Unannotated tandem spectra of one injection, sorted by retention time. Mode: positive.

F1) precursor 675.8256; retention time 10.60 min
99.086 ... 26
137.111 ... 27
147.106 ... 39
157.126 ... 28
233.180 ... 31
389.251 ... 59
395.254 ... 50
409.273 ... 28
419.265 ... 58
424.278 ... 55
424.776 ... 44
431.278 ... 32
438.290 ... 59
447.297 ... 40
448.295 ... 35
453.298 ... 35
467.309 ... 45
477.300 ... 35
482.327 ... 27
482.827 ... 27
496.329 ... 26
505.337 ... 32
563.376 ... 36
619.408 ... 28
672.795 ... 83
673.119 ... 100
673.456 ... 80
673.797 ... 53

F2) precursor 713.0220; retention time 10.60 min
141.164 ... 12
687.459 ... 11
692.138 ... 75
692.471 ... 100
692.808 ... 62
693.138 ... 20
693.475 ... 18
711.497 ... 21

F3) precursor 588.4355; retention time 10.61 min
587.454 ... 17
588.286 ... 4
588.425 ... 100
588.552 ... 3
588.926 ... 81

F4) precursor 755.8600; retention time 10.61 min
99.085 ... 73
117.097 ... 89
133.090 ... 68
157.133 ... 46
205.147 ... 69
402.248 ... 47
419.262 ... 62
431.759 ... 55
432.287 ... 45
454.275 ... 48
461.292 ... 54
482.303 ... 45
483.323 ... 66
505.334 ... 54
519.333 ... 93
541.344 ... 68
563.380 ... 77
577.372 ... 51
677.454 ... 47
707.157 ... 54
711.961 ... 100

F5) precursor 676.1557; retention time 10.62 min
117.097 ... 64
175.134 ... 52
233.177 ... 53
313.196 ... 51
361.224 ... 39
371.245 ... 49
380.249 ... 40
389.249 ... 74
395.254 ... 37
409.269 ... 78
419.264 ... 57
424.276 ... 68
438.286 ... 40
447.296 ... 87
453.300 ... 66
477.311 ... 47
482.318 ... 49
491.325 ... 38
496.327 ... 58
505.340 ... 58
525.353 ... 49
540.864 ... 43
563.382 ... 52
621.417 ... 62
651.428 ... 54
672.792 ... 85
673.120 ... 100
673.454 ... 59

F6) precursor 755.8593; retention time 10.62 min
99.085 ... 100
115.079 ... 82
117.100 ... 64
133.090 ... 83
175.138 ... 93
337.219 ... 69
344.226 ... 55
367.224 ... 72
389.250 ... 59
409.268 ... 64
431.277 ... 58
438.288 ... 91
505.337 ... 58
512.328 ... 65
519.334 ... 61
541.345 ... 83
686.456 ... 60
711.958 ... 83
753.496 ... 67

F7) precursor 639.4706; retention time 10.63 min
85.106 ... 86
636.437 ... 100
637.415 ... 81

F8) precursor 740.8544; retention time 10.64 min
108.089 ... 58
115.079 ... 56
117.096 ... 100
331.212 ... 72
375.233 ... 54
389.256 ... 52
405.244 ... 66
424.275 ... 61
438.291 ... 54
446.273 ... 49
447.297 ... 76
467.312 ... 56
490.816 ... 48
533.351 ... 70
533.856 ... 58
621.432 ... 71
679.463 ... 62
692.140 ... 86
692.472 ... 58
710.471 ... 48
737.492 ... 69

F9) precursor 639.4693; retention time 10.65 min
117.095 ... 100
637.427 ... 46

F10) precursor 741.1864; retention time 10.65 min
81.076 ... 46
117.096 ... 55
133.091 ... 50
186.132 ... 43
244.168 ... 47
347.201 ... 40
372.243 ... 42
373.237 ... 45
377.218 ... 49
409.274 ... 50
431.272 ... 40
432.273 ... 48
435.259 ... 48
438.288 ... 100
447.283 ... 47
467.308 ... 48
496.331 ... 50
504.339 ... 55
504.835 ... 40
506.336 ... 52
519.335 ... 69
526.349 ... 40
548.366 ... 40
621.409 ... 50
692.465 ... 70
725.475 ... 46
737.509 ... 55
739.487 ... 54

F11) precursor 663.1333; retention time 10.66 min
108.092 ... 8
117.096 ... 7
175.136 ... 14
226.959 ... 5
375.239 ... 8
389.253 ... 7
447.289 ... 7
460.305 ... 5
505.340 ... 8
518.348 ... 5
547.371 ... 6
563.402 ... 6
621.429 ... 6
661.356 ... 5
661.471 ... 100

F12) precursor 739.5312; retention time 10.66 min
99.084 ... 47
115.081 ... 43
117.096 ... 58
133.092 ... 39
175.137 ... 46
233.180 ... 28
374.241 ... 26
380.744 ... 26
403.254 ... 31
424.274 ... 27
438.291 ... 28
475.318 ... 37
477.304 ... 29
490.323 ... 25
493.301 ... 25
621.422 ... 33
665.444 ... 31
667.442 ... 25
677.791 ... 42
692.147 ... 25
735.511 ... 26
735.828 ... 50
736.034 ... 48
736.169 ... 78
736.498 ... 100
736.826 ... 46
737.159 ... 55
737.510 ... 39

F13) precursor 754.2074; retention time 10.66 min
117.097 ... 66
144.082 ... 32
157.127 ... 39
175.140 ... 73
186.127 ... 39
233.175 ... 32
313.200 ... 44
371.241 ... 38
380.253 ... 67
389.255 ... 32
409.275 ... 55
425.261 ... 47
438.801 ... 35
447.288 ... 52
454.290 ... 37
467.310 ... 41
483.305 ... 38
491.331 ... 47
505.345 ... 32
563.378 ... 44
621.428 ... 35
711.955 ... 55
737.503 ... 55
750.522 ... 78
750.833 ... 100
751.174 ... 91
751.513 ... 52

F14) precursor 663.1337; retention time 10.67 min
87.049 ... 16
117.096 ... 27
175.132 ... 16
215.151 ... 10
233.180 ... 13
331.212 ... 9
375.240 ... 10
389.253 ... 14
402.266 ... 13
409.271 ... 16
431.283 ... 15
433.284 ... 15
447.292 ... 12
489.333 ... 12
489.821 ... 10
491.322 ... 16
505.341 ... 12
518.346 ... 16
525.853 ... 10
549.351 ... 12
563.373 ... 16
564.383 ... 10
607.397 ... 15
621.428 ... 12
622.427 ... 17
661.387 ... 12
661.473 ... 100

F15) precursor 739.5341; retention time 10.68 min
99.084 ... 36
115.081 ... 38
117.095 ... 75
133.089 ... 69
151.088 ... 32
175.136 ... 54
238.152 ... 31
313.208 ... 45
345.215 ... 40
388.248 ... 42
403.248 ... 39
410.265 ... 54
417.270 ... 38
431.276 ... 35
432.272 ... 32
447.296 ... 79
461.295 ... 35
490.315 ... 35
506.343 ... 34
518.348 ... 32
519.334 ... 33
577.374 ... 43
621.418 ... 31
736.024 ... 54
736.150 ... 39
736.497 ... 100
736.834 ... 38
737.497 ... 94

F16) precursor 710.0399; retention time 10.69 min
85.107 ... 17
99.085 ... 15
133.093 ... 20
141.169 ... 34
175.139 ... 28
286.215 ... 20
431.277 ... 21
692.136 ... 17
706.816 ... 36
707.152 ... 100
707.481 ... 80
707.815 ... 35
708.141 ... 21

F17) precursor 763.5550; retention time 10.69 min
117.097 ... 34
740.840 ... 94
741.167 ... 100
741.495 ... 49
741.840 ... 54
760.857 ... 28
761.171 ... 30
761.505 ... 29

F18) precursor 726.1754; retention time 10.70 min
99.084 ... 94
108.089 ... 64
115.081 ... 94
117.094 ... 80
133.087 ... 55
157.126 ... 71
233.175 ... 56
389.258 ... 80
409.253 ... 52
424.275 ... 49
438.295 ... 46
439.277 ... 100
439.781 ... 46
446.284 ... 51
447.292 ... 61
468.296 ... 74
496.340 ... 55
505.327 ... 70
511.336 ... 49
525.347 ... 49
533.844 ... 56
549.374 ... 53
562.370 ... 53
563.378 ... 60
623.404 ... 56
677.795 ... 52
709.474 ... 52
724.500 ... 48

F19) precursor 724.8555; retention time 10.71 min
99.083 ... 34
117.097 ... 57
157.127 ... 74
186.128 ... 59
233.181 ... 37
352.227 ... 33
417.768 ... 33
438.287 ... 69
439.283 ... 59
446.290 ... 33
447.293 ... 56
449.273 ... 35
466.302 ... 31
511.330 ... 44
518.845 ... 31
525.348 ... 33
526.355 ... 41
555.359 ... 33
555.890 ... 32
565.357 ... 39
621.410 ... 42
623.392 ... 31
679.457 ... 30
690.497 ... 38
721.485 ... 72
721.821 ... 100
722.152 ... 82
722.495 ... 42

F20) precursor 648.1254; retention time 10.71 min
175.138 ... 22
186.128 ... 20
233.181 ... 12
371.245 ... 13
389.263 ... 12
409.267 ... 14
447.296 ... 37
467.310 ... 13
505.329 ... 12
621.421 ... 19
645.489 ... 43
645.949 ... 15
646.469 ... 100

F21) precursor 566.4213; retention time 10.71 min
226.955 ... 11
282.277 ... 10
563.375 ... 100
564.382 ... 37

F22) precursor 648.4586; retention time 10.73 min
87.049 ... 15
99.084 ... 12
108.092 ... 15
115.079 ... 20
117.095 ... 18
157.126 ... 24
175.137 ... 30
176.142 ... 11
233.176 ... 12
331.216 ... 10
371.753 ... 12
380.253 ... 24
380.752 ... 11
387.247 ... 12
389.254 ... 28
409.261 ... 23
438.291 ... 14
447.296 ... 33
448.313 ... 11
467.311 ... 24
467.818 ... 12
505.336 ... 17
563.377 ... 20
583.403 ... 15
621.424 ... 16
622.429 ... 13
645.478 ... 18
646.470 ... 100

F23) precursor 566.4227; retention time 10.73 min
226.957 ... 17
563.378 ... 100
564.379 ... 79

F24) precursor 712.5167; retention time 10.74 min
99.086 ... 95
117.098 ... 78
141.166 ... 55
175.135 ... 76
350.731 ... 59
366.234 ... 59
380.244 ... 89
388.246 ... 58
395.246 ... 57
438.286 ... 59
487.329 ... 80
489.314 ... 70
533.844 ... 57
563.378 ... 60
621.426 ... 68
649.445 ... 63
709.475 ... 100
710.819 ... 75

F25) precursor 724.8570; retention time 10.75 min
89.064 ... 38
175.136 ... 35
177.115 ... 34
233.182 ... 34
244.171 ... 25
342.221 ... 34
380.250 ... 40
381.242 ... 38
389.253 ... 37
409.270 ... 47
410.259 ... 38
438.295 ... 36
447.296 ... 73
467.305 ... 39
468.308 ... 41
496.325 ... 25
497.315 ... 39
505.329 ... 46
526.336 ... 31
554.370 ... 36
563.374 ... 40
584.383 ... 26
621.422 ... 29
679.457 ... 48
681.436 ... 30
721.480 ... 53
721.818 ... 100
722.168 ... 60

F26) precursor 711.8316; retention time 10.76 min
87.047 ... 33
99.085 ... 44
157.127 ... 73
233.179 ... 30
321.189 ... 35
395.252 ... 32
417.266 ... 31
417.769 ... 32
431.274 ... 40
438.291 ... 42
446.297 ... 55
447.294 ... 100
463.293 ... 49
467.313 ... 48
482.321 ... 29
489.310 ... 33
504.326 ... 66
505.336 ... 29
533.335 ... 46
549.363 ... 28
563.377 ... 40
592.395 ... 29
621.421 ... 59
637.409 ... 33
651.431 ... 49
652.445 ... 43
695.459 ... 43
709.475 ... 56

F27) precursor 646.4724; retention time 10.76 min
117.095 ... 23
157.108 ... 12
175.136 ... 24
215.157 ... 17
313.200 ... 13
331.211 ... 17
371.249 ... 15
380.247 ... 23
389.257 ... 21
400.263 ... 12
409.269 ... 30
409.769 ... 21
429.280 ... 13
438.303 ... 20
445.274 ... 18
447.295 ... 62
467.312 ... 23
467.815 ... 18
496.325 ... 17
505.337 ... 20
506.340 ... 13
563.369 ... 25
583.901 ... 12
621.415 ... 37
643.440 ... 38
643.778 ... 51
644.104 ... 19
646.467 ... 100

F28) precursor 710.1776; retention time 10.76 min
99.086 ... 33
117.096 ... 52
157.111 ... 34
157.125 ... 48
175.138 ... 59
186.132 ... 36
388.742 ... 36
389.248 ... 36
405.245 ... 33
409.278 ... 39
431.276 ... 37
431.789 ... 34
438.290 ... 33
446.288 ... 32
447.293 ... 54
453.293 ... 39
475.309 ... 52
504.833 ... 41
505.341 ... 46
563.378 ... 42
621.419 ... 35
663.117 ... 39
679.453 ... 46
706.816 ... 38
707.145 ... 93
707.480 ... 100
707.802 ... 30
708.149 ... 39

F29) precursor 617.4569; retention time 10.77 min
540.005 ... 7
558.026 ... 4
614.089 ... 3
614.411 ... 2
614.771 ... 4
615.457 ... 3
617.448 ... 100

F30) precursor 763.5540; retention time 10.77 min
141.168 ... 45
711.478 ... 36
711.816 ... 35
740.843 ... 35
741.173 ... 64
760.186 ... 90
760.519 ... 92
760.855 ... 100
761.173 ... 33

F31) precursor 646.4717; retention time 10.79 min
117.097 ... 29
175.138 ... 15
186.126 ... 18
351.225 ... 15
371.246 ... 21
380.254 ... 13
380.745 ... 15
381.249 ... 15
389.251 ... 30
409.272 ... 32
409.770 ... 14
438.295 ... 21
438.794 ... 16
447.297 ... 36
448.303 ... 18
467.310 ... 29
467.811 ... 24
505.338 ... 45
525.356 ... 17
554.376 ... 16
563.376 ... 28
621.417 ... 29
622.423 ... 20
643.440 ... 31
643.768 ... 13
644.104 ... 29
644.442 ... 16
646.469 ... 100

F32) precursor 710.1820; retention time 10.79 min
99.085 ... 35
117.096 ... 72
175.137 ... 43
233.179 ... 56
351.227 ... 47
388.258 ... 39
389.252 ... 55
409.271 ... 38
417.269 ... 56
438.302 ... 37
446.290 ... 51
447.305 ... 48
467.309 ... 52
467.808 ... 42
475.309 ... 41
475.807 ... 38
496.336 ... 45
505.331 ... 63
562.875 ... 36
563.361 ... 34
563.390 ... 53
607.407 ... 33
621.416 ... 39
679.455 ... 47
695.456 ... 65
706.819 ... 46
707.155 ... 100
707.483 ... 71

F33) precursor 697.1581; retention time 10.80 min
117.096 ... 100
175.136 ... 88
215.146 ... 64
438.288 ... 85
447.304 ... 81
467.311 ... 71
621.411 ... 63

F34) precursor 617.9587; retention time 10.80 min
457.979 ... 22
475.994 ... 20
540.010 ... 100
558.024 ... 21
615.092 ... 19

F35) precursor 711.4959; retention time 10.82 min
117.094 ... 56
157.109 ... 59
233.178 ... 89
380.249 ... 47
409.263 ... 52
417.773 ... 47
424.274 ... 55
431.290 ... 51
438.291 ... 46
446.285 ... 76
447.291 ... 100
496.832 ... 62
503.310 ... 51
503.831 ... 48
504.320 ... 81
504.835 ... 67
505.336 ... 56
563.372 ... 56
621.417 ... 79
709.491 ... 48

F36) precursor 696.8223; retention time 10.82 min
117.095 ... 100
175.138 ... 60
186.123 ... 52
337.215 ... 42
380.246 ... 52
395.757 ... 45
419.262 ... 54
447.300 ... 45
453.288 ... 47
482.314 ... 48
678.456 ... 47
679.455 ... 51

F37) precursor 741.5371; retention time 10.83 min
151.088 ... 100
696.808 ... 92
739.501 ... 94

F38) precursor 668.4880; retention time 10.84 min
85.109 ... 3
648.109 ... 5
648.447 ... 10
648.782 ... 4
665.449 ... 6
668.480 ... 100

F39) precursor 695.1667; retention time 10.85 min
115.081 ... 32
361.222 ... 32
395.253 ... 54
409.266 ... 40
419.264 ... 33
438.788 ... 38
467.321 ... 31
477.309 ... 39
478.315 ... 31
505.343 ... 46
563.380 ... 52
621.429 ... 31
679.462 ... 48
691.473 ... 58
692.476 ... 100

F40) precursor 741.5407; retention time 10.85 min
697.141 ... 100

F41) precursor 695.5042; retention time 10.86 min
117.094 ... 59
186.126 ... 44
201.134 ... 43
233.181 ... 40
285.171 ... 38
389.248 ... 49
409.267 ... 50
419.266 ... 39
424.281 ... 94
433.280 ... 44
438.294 ... 50
453.296 ... 54
477.303 ... 46
496.334 ... 56
505.340 ... 74
525.353 ... 39
593.386 ... 41
621.419 ... 62
692.132 ... 92
692.461 ... 100
692.804 ... 62
693.437 ... 66

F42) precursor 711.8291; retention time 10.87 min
117.095 ... 4
447.294 ... 4
709.468 ... 3
711.819 ... 100

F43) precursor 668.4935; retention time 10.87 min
648.105 ... 72
648.446 ... 100

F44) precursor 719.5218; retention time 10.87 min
696.803 ... 11
697.149 ... 17
697.474 ... 10
719.513 ... 100

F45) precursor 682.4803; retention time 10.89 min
99.085 ... 66
344.229 ... 36
389.253 ... 36
433.280 ... 45
467.311 ... 49
563.376 ... 32
679.388 ... 36
679.467 ... 100
680.470 ... 65

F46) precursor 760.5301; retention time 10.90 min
89.064 ... 82
117.094 ... 92
157.124 ... 83
233.177 ... 79
389.246 ... 77
432.273 ... 100
467.826 ... 73
505.342 ... 72
519.326 ... 79
757.521 ... 89

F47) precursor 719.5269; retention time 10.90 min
696.737 ... 29
696.819 ... 40
697.138 ... 100
697.489 ... 68
697.816 ... 46
716.484 ... 50

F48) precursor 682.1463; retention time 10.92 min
117.094 ... 33
175.139 ... 35
186.132 ... 33
313.206 ... 28
351.229 ... 41
375.237 ... 24
380.244 ... 29
402.263 ... 26
409.770 ... 26
460.314 ... 29
496.334 ... 24
496.834 ... 28
505.339 ... 32
525.357 ... 24
679.464 ... 100
680.461 ... 59

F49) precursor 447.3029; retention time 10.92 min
444.301 ... 16
444.341 ... 29
445.281 ... 100

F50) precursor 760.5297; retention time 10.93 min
87.048 ... 4
99.084 ... 3
117.095 ... 5
151.090 ... 3
157.128 ... 4
175.138 ... 5
403.253 ... 4
447.301 ... 4
548.347 ... 3
679.464 ... 4
757.493 ... 3
760.518 ... 100

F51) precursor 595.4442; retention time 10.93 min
592.351 ... 25
592.402 ... 30
593.393 ... 100

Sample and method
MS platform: impact
Preparation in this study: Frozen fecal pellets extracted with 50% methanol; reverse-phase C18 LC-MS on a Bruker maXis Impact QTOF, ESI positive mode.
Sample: method: LC-MS C18 positive ESI, maXis Impact; run type: pooled QC
Tags: Chagas, fecal, Trypanosoma cruzi
